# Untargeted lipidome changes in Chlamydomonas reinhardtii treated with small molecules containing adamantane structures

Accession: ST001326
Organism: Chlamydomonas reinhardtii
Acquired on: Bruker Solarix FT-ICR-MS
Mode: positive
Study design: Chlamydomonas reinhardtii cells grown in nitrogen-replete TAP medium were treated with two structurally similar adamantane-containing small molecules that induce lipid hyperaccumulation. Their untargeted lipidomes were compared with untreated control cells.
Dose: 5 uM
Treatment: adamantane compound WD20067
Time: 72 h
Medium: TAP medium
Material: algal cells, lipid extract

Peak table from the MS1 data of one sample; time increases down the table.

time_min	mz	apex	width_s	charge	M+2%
20.88	1923.929	3.0e6	19	-	-
20.88	754.481	2.9e6	5	-	-
20.88	673.514	2.1e6	7	-	-
20.90	1936.394	5.9e6	19	-	-
20.90	672.526	4.2e6	11	-	-
20.90	1944.782	2.9e6	7	-	-
20.91	583.396	5.4e6	11	1	-
20.91	1932.221	5.3e6	19	-	-
20.91	647.683	2.7e6	7	-	-
20.91	648.152	2.1e6	7	-	-
20.92	254.188	2.9e6	5	-	-
20.92	736.482	2.2e6	7	1	-
20.93	1480.912	2.6e6	9	-	-
20.93	768.459	2.2e6	7	-	-
20.94	254.503	3.2e6	6	-	-
20.94	762.606	3.0e6	8	-	-
20.94	628.502	2.8e6	9	1	-
20.94	1511.638	2.6e6	7	-	-
20.95	754.053	3.5e6	5	-	-
20.95	1835.023	2.4e6	7	1	-
20.95	190.633	2.2e6	3	-	-
20.95	381.200	1.9e6	4	-	-
20.95	1671.257	1.9e6	7	-	-
20.96	381.771	3.1e6	7	-	-
20.96	1481.917	2.3e6	8	1	-
20.96	767.300	2.0e6	12	-	-
20.96	382.249	2.0e6	11	-	-
20.97	1670.438	8.1e6	9	1	58
20.97	1672.682	6.2e6	9	-	-
20.97	190.622	6.1e6	6	-	-
20.97	584.431	4.7e6	22	-	-
20.97	463.284	4.1e6	9	2	-
20.97	1962.151	3.5e6	3	-	-
20.97	583.360	3.3e6	31	1	-
20.97	254.194	2.8e6	6	-	-
20.97	2044.690	1.9e6	5	-	-
20.97	463.329	1.9e6	7	2	-
20.98	463.265	6.3e6	9	2	-
20.98	803.397	5.2e6	27	1	15
20.98	1940.585	4.6e6	19	-	-
20.98	835.382	3.5e6	8	2	-
20.98	2416.353	3.0e6	5	1	-
20.98	755.510	2.4e6	13	-	-
20.98	830.423	2.3e6	27	-	-
21.00	754.493	6.5e6	19	-	-
21.00	502.427	5.0e6	19	-	-
21.00	753.549	4.4e6	5	-	-
21.00	401.736	3.6e6	24	-	-
21.00	1511.709	3.2e6	3	-	-
21.00	2334.384	2.8e6	7	1	-
21.00	503.096	2.5e6	19	-	-
21.00	2334.636	2.5e6	5	-	-
21.00	377.242	2.1e6	16	2	-
21.01	754.533	8.2e6	13	1	14
21.01	381.307	3.0e6	8	-	-
21.01	2334.882	3.0e6	6	1	-
21.01	1673.680	2.4e6	9	-	-
21.02	254.493	6.3e6	23	3	-
21.02	1511.620	2.8e6	16	-	-
21.02	1962.185	2.6e6	7	-	-
21.02	382.731	2.0e6	23	-	-
21.02	835.947	1.8e6	8	-	-
21.03	152.504	5.6e6	13	-	-
21.03	762.691	4.6e6	6	-	-
21.03	762.749	3.3e6	4	-	-
21.03	254.512	2.8e6	8	-	-
21.03	762.085	2.5e6	13	-	-
21.04	830.483	6.4e6	21	-	-
21.04	830.564	4.9e6	17	1	20
21.04	762.719	3.5e6	5	-	-
21.05	190.616	1.8e6	17	-	-
21.06	763.574	6.6e6	14	-	-
21.06	254.514	3.4e6	13	-	-
21.06	376.736	3.4e6	13	-	-
21.06	502.660	3.2e6	17	-	-
21.06	831.538	3.1e6	21	1	-
21.06	152.512	2.0e6	13	-	-
21.07	765.511	8.4e6	19	-	-
21.07	583.388	4.3e6	17	-	-
21.07	762.702	3.8e6	7	-	-
21.07	762.731	3.0e6	8	-	-
21.07	762.763	2.7e6	17	-	-
21.08	152.505	8.2e6	10	-	-
21.08	381.715	6.8e6	15	2	-
21.08	502.304	6.3e6	13	-	-
21.08	190.873	5.5e6	18	-	-
21.08	376.723	4.9e6	12	-	-
21.08	254.487	4.3e6	16	-	-
21.09	1505.798	3.0e6	12	-	-
21.09	803.341	2.7e6	17	-	-
21.09	2256.175	2.0e6	7	-	-
21.11	502.323	4.8e6	17	-	-
21.11	190.882	2.8e6	18	-	-
21.11	762.818	2.2e6	12	-	-
21.12	753.549	5.7e6	13	-	-
21.12	152.507	4.7e6	17	-	-
21.12	381.785	4.4e6	17	-	-
21.12	1126.683	2.9e6	15	-	-
21.12	502.396	2.5e6	18	3	-
21.12	764.577	2.3e6	12	-	-
21.12	584.391	1.8e6	18	-	-
21.13	190.639	6.2e6	16	-	-
21.13	754.037	4.3e6	11	-	-
21.13	1505.993	4.3e6	11	-	-
21.13	502.354	4.0e6	16	3	-
21.13	1944.804	3.0e6	11	-	-
21.13	763.206	2.7e6	16	-	-
21.13	2250.673	2.3e6	11	-	-
21.14	502.259	8.4e6	11	3	-
21.14	762.162	5.7e6	7	-	-
21.14	502.638	5.4e6	13	3	-
21.14	502.284	5.3e6	19	3	-
21.14	2250.357	4.4e6	17	-	-
21.14	376.973	3.9e6	11	-	-
21.14	762.103	2.8e6	10	-	-
21.14	376.985	2.7e6	13	-	-
21.14	1125.683	2.4e6	13	2	-
21.14	301.375	1.8e6	11	-	-
21.15	830.534	6.0e6	21	-	-
21.15	152.509	4.6e6	10	-	-
21.15	763.646	3.4e6	5	-	-
21.16	754.995	2.4e6	18	-	-
21.16	763.693	2.3e6	18	-	-
21.16	754.203	2.2e6	22	-	-
21.16	765.341	2.2e6	16	-	-
21.16	805.532	1.8e6	23	-	-
21.17	254.505	8.1e6	19	-	-
21.17	381.758	7.8e6	17	-	-
21.17	190.876	6.3e6	17	-	-
21.17	502.761	5.1e6	19	-	-
21.17	152.500	3.3e6	14	-	-
21.17	755.103	1.9e6	20	-	-
21.17	152.704	1.9e6	15	-	-
21.18	190.642	4.2e6	11	-	-
21.18	762.118	2.6e6	5	-	-
21.18	152.498	1.9e6	14	-	-
21.19	762.659	6.9e6	3	-	-
21.21	502.377	3.3e6	16	3	-
21.21	401.751	2.4e6	21	-	-
21.22	831.486	3.7e6	22	1	-
21.22	1512.634	3.1e6	16	-	-
21.22	762.054	1.9e6	8	-	-
21.22	766.514	1.9e6	22	-	-
21.23	754.049	4.5e6	4	-	-
21.24	762.189	3.2e6	5	-	-
21.24	753.699	1.9e6	11	-	-
21.25	381.209	6.9e6	3	-	-
21.25	381.221	6.7e6	5	2	-
21.25	1932.214	5.3e6	13	-	-
21.25	780.522	3.2e6	9	1	-
21.25	799.549	2.1e6	4	-	-
21.25	1512.981	2.1e6	4	-	-
21.26	381.772	3.7e6	4	-	-
21.26	1944.784	2.9e6	17	-	-
21.26	780.474	2.1e6	11	-	-
21.27	1511.434	3.3e6	10	1	62
21.28	1511.789	9.2e6	6	1	66
21.28	754.510	2.0e6	7	1	-
21.29	767.387	5.0e6	12	1	-
21.29	768.432	4.0e6	5	-	-
21.29	1670.973	3.5e6	9	1	45
21.29	647.817	2.9e6	8	-	-
21.29	768.458	2.2e6	9	-	-
21.29	1513.642	1.8e6	7	-	-
21.32	767.338	3.9e6	10	1	-
21.33	768.406	2.2e6	5	-	-
21.33	788.524	2.0e6	5	-	-
21.34	767.452	5.9e6	10	-	-
21.34	1670.774	2.2e6	6	-	-
21.34	754.481	2.1e6	9	-	-
21.36	1923.922	2.9e6	13	-	-
21.36	796.521	2.7e6	9	1	-
21.36	647.789	2.6e6	5	-	-
21.36	648.258	2.1e6	5	-	-
21.36	647.322	1.9e6	5	-	-
21.37	926.391	7.9e6	12	1	-
21.37	1936.387	5.8e6	13	-	-
21.37	927.459	3.3e6	13	-	-
21.37	1514.891	3.3e6	20	-	-
21.37	796.478	1.9e6	15	-	-
21.38	927.494	5.8e6	11	-	-
21.38	952.509	5.5e6	11	1	-
21.38	952.468	3.8e6	10	1	24
21.38	463.246	3.0e6	12	2	-
21.38	1672.778	2.2e6	5	-	-
21.39	952.569	6.0e6	11	1	-
21.41	1928.008	4.4e6	7	-	-
21.41	952.396	3.7e6	12	1	-
21.42	1940.578	4.6e6	13	-	-
21.42	806.534	2.1e6	11	-	-
21.43	1672.982	3.6e6	13	1	-
21.43	805.536	2.5e6	10	-	-
21.43	1673.795	2.1e6	11	-	-
21.44	798.564	7.7e6	18	-	-
21.44	805.507	3.4e6	10	1	-
21.44	1923.870	3.0e6	7	-	-
21.44	2257.288	2.3e6	9	-	-
21.44	805.412	1.8e6	10	1	-
21.45	769.424	6.7e6	20	-	-
21.45	805.463	3.5e6	9	1	-
21.45	799.448	2.8e6	21	1	-
21.45	770.463	2.7e6	9	-	-
21.45	1515.464	2.5e6	13	-	-
21.46	1515.901	5.6e6	10	1	41
21.46	799.539	5.3e6	19	-	-
21.46	755.466	2.3e6	9	2	-
21.46	382.282	2.0e6	18	2	-
21.47	798.493	8.5e6	15	1	20
21.47	1932.162	5.3e6	7	-	-
21.47	755.391	4.1e6	10	2	-
21.47	799.568	4.0e6	17	1	-
21.47	769.394	3.9e6	9	1	-
21.47	586.413	2.3e6	12	-	-
21.47	767.520	2.2e6	8	-	-
21.48	382.244	5.7e6	9	2	-
21.48	798.445	5.2e6	21	-	-
21.48	769.353	4.2e6	28	1	-
21.48	770.426	3.3e6	16	1	-
21.48	382.273	2.9e6	9	2	-
21.48	399.260	2.6e6	21	2	-
21.48	755.491	2.3e6	9	1	-
21.48	1515.653	1.9e6	9	1	-
21.48	384.711	1.8e6	34	-	-
21.49	764.344	6.2e6	11	-	-
21.49	769.458	5.8e6	17	-	-
21.49	800.543	1.8e6	15	-	-
21.49	382.290	1.8e6	10	2	-
21.50	770.434	2.8e6	21	-	-
21.52	647.682	2.7e6	7	-	-
21.52	647.217	2.0e6	6	-	-
21.58	1936.358	5.9e6	15	-	-
21.62	788.522	2.2e6	7	-	-
21.64	1923.892	3.1e6	15	-	-
21.65	739.479	2.4e6	7	-	-
21.65	647.280	2.0e6	7	-	-
21.66	1932.184	5.3e6	15	-	-
21.67	738.448	3.8e6	7	1	-
21.67	738.393	2.1e6	9	1	-
21.69	738.498	4.9e6	9	1	12
21.69	1928.029	4.2e6	15	-	-
21.70	1839.048	7.2e6	9	1	68
21.70	769.470	4.9e6	18	1	-
21.70	1838.402	1.9e6	8	1	74
21.72	464.783	5.4e6	7	2	-
21.72	1940.549	4.7e6	15	-	-
21.72	1484.941	4.5e6	10	1	-
21.72	464.336	3.0e6	9	-	-
21.72	309.528	3.0e6	10	3	-
21.72	1944.760	2.8e6	15	-	-
21.72	309.514	2.7e6	11	-	-
21.73	928.344	7.1e6	7	-	-
21.73	464.316	2.8e6	8	-	-
21.73	1515.685	2.2e6	3	1	-
21.73	837.529	1.8e6	11	2	-
21.74	769.446	3.9e6	15	-	-
21.74	1513.745	3.3e6	3	-	-
21.74	382.297	2.2e6	3	2	-
21.75	791.507	3.0e6	6	-	-
21.75	1484.841	2.8e6	7	1	-
21.75	647.616	2.6e6	3	-	-
21.75	2048.713	2.1e6	9	2	-
21.75	648.088	2.0e6	5	-	-
21.76	1675.737	7.8e6	4	-	-
21.76	191.126	5.0e6	5	-	-
21.76	837.398	3.4e6	11	2	-
21.76	1675.283	2.3e6	6	-	-
21.76	1509.863	2.2e6	5	-	-
21.77	1516.824	8.0e6	5	1	20
21.77	805.540	4.6e6	14	1	-
21.77	1677.743	2.2e6	7	-	-
21.77	1352.856	1.9e6	17	1	-
21.78	254.838	8.4e6	4	3	-
21.78	1701.920	5.6e6	3	-	-
21.78	1513.197	3.7e6	3	-	-
21.78	1515.462	2.3e6	16	1	54
21.78	1966.703	2.0e6	4	1	-
21.79	755.569	3.3e6	12	1	-
21.79	1923.865	2.9e6	13	-	-
21.79	254.825	2.6e6	5	-	-
21.79	2340.920	2.1e6	7	-	-
21.79	2340.413	1.9e6	7	1	-
21.79	600.439	1.9e6	16	-	-
21.80	191.130	6.6e6	8	-	-
21.80	923.491	3.4e6	14	1	-
21.80	805.412	3.3e6	13	-	-
21.80	806.488	2.6e6	5	-	-
21.80	600.451	2.1e6	15	-	-
21.80	1967.191	2.0e6	11	1	-
21.82	790.502	5.2e6	24	-	-
21.82	1676.697	4.1e6	5	1	-
21.82	1701.828	3.2e6	6	-	-
21.82	477.278	2.5e6	13	2	-
21.82	395.240	2.0e6	8	-	-
21.83	1674.801	6.6e6	5	-	-
21.83	805.465	6.1e6	9	1	18
21.83	755.444	5.7e6	8	2	-
21.83	1700.713	5.1e6	6	3	-
21.83	1701.720	5.0e6	5	-	-
21.83	477.259	4.7e6	14	2	-
21.83	724.498	3.6e6	17	1	-
21.83	585.375	3.6e6	18	-	-
21.83	1516.003	2.8e6	12	-	-
21.83	191.377	2.7e6	12	-	-
21.83	954.344	2.4e6	13	1	-
21.83	832.496	2.1e6	12	1	-
21.83	402.744	2.1e6	11	2	-
21.83	923.394	1.9e6	10	1	-
21.84	1702.032	8.8e6	13	1	-
21.84	1516.919	8.4e6	15	1	-
21.84	805.511	6.5e6	11	1	20
21.84	254.858	5.8e6	5	-	-
21.84	585.411	5.6e6	23	-	-
21.84	1536.977	4.0e6	11	1	51
21.84	191.134	3.9e6	9	-	-
21.84	790.460	3.6e6	11	1	-
21.84	1510.229	3.6e6	5	-	-
21.84	769.401	3.5e6	9	1	-
21.84	254.867	3.4e6	9	-	-
21.84	1700.460	3.4e6	11	1	60
21.84	152.908	3.2e6	7	-	-
21.84	254.826	3.1e6	6	3	-
21.84	255.171	2.8e6	11	3	-
21.84	503.768	2.7e6	12	3	-
21.84	923.456	2.7e6	5	1	-
21.84	832.549	2.6e6	8	1	-
21.84	503.626	2.2e6	9	3	-
21.84	191.380	2.2e6	11	-	-
21.84	1515.674	2.2e6	7	1	-
21.85	2259.304	9.0e6	5	-	-
21.85	2257.310	8.8e6	9	-	-
21.85	755.501	7.8e6	6	2	-
21.85	755.609	7.0e6	11	3	-
21.85	756.111	6.6e6	11	2	-
21.85	1700.914	5.3e6	11	-	-
21.85	255.181	2.2e6	10	-	-
21.86	382.755	8.6e6	3	2	-
21.86	1700.824	2.9e6	5	-	-
21.86	1702.721	2.9e6	5	3	-
21.86	756.447	2.6e6	8	-	-
21.86	1536.872	2.3e6	3	-	-
21.86	2256.384	1.9e6	10	-	-
21.86	724.462	1.9e6	15	-	-
21.87	191.137	3.5e6	9	-	-
21.87	382.780	3.3e6	11	2	-
21.87	647.688	2.8e6	3	-	-
21.87	790.531	2.4e6	5	1	-
21.87	647.220	2.4e6	3	-	-
21.87	648.155	2.3e6	3	-	-
21.87	191.139	2.1e6	9	-	-
21.87	152.906	1.8e6	11	-	-
21.88	1701.914	5.8e6	5	-	-
21.88	1514.737	2.5e6	11	-	-
21.88	1510.130	2.5e6	8	-	-
21.88	1704.040	2.1e6	13	-	-
21.89	382.222	4.3e6	5	-	-
21.89	1929.053	4.2e6	5	-	-
21.89	1536.886	2.9e6	3	1	46
21.89	382.208	1.9e6	5	-	-
21.89	764.709	1.8e6	4	-	-
21.90	755.479	7.9e6	3	2	-
21.90	1928.539	5.8e6	7	-	-
21.90	1512.378	2.7e6	4	1	-
21.90	765.629	1.9e6	20	1	-
21.92	382.297	2.8e6	3	-	-
21.92	382.792	2.3e6	15	-	-
21.92	647.761	2.2e6	3	-	-
21.92	790.486	2.1e6	3	-	-
21.93	1580.710	3.8e6	7	1	-
21.93	790.450	2.7e6	7	-	-
21.93	417.247	2.6e6	8	2	-
21.93	647.241	2.1e6	14	-	-
21.93	790.407	1.8e6	21	-	-
21.94	1940.540	4.9e6	46	-	-
21.94	647.711	2.6e6	10	-	-
21.95	903.535	4.7e6	15	1	-
21.95	1580.474	3.4e6	8	1	62
21.96	1582.717	2.4e6	7	-	-
21.97	928.535	4.2e6	7	-	-
21.97	1581.836	3.8e6	5	-	-
21.97	1944.754	2.9e6	37	-	-
21.97	769.455	2.1e6	6	-	-
21.98	417.233	6.7e6	10	2	-
21.98	798.567	2.8e6	7	-	-
21.98	417.254	2.2e6	10	2	-
21.98	647.313	1.9e6	8	-	-
21.99	836.498	3.9e6	6	-	-
22.02	790.492	2.0e6	6	-	-
22.06	798.502	3.7e6	11	1	-
22.06	903.497	2.6e6	14	-	-
22.07	956.556	2.9e6	11	-	-
22.07	647.261	2.0e6	4	-	-
22.08	905.522	1.8e6	5	1	-
22.09	1513.894	2.9e6	7	-	-
22.10	956.528	2.4e6	8	-	-
22.10	1704.010	2.0e6	3	-	-
22.13	929.503	2.1e6	11	-	-
22.13	929.534	2.0e6	9	-	-
22.14	1936.353	5.9e6	33	-	-
22.14	798.555	5.8e6	5	-	-
22.15	768.515	5.7e6	9	-	-
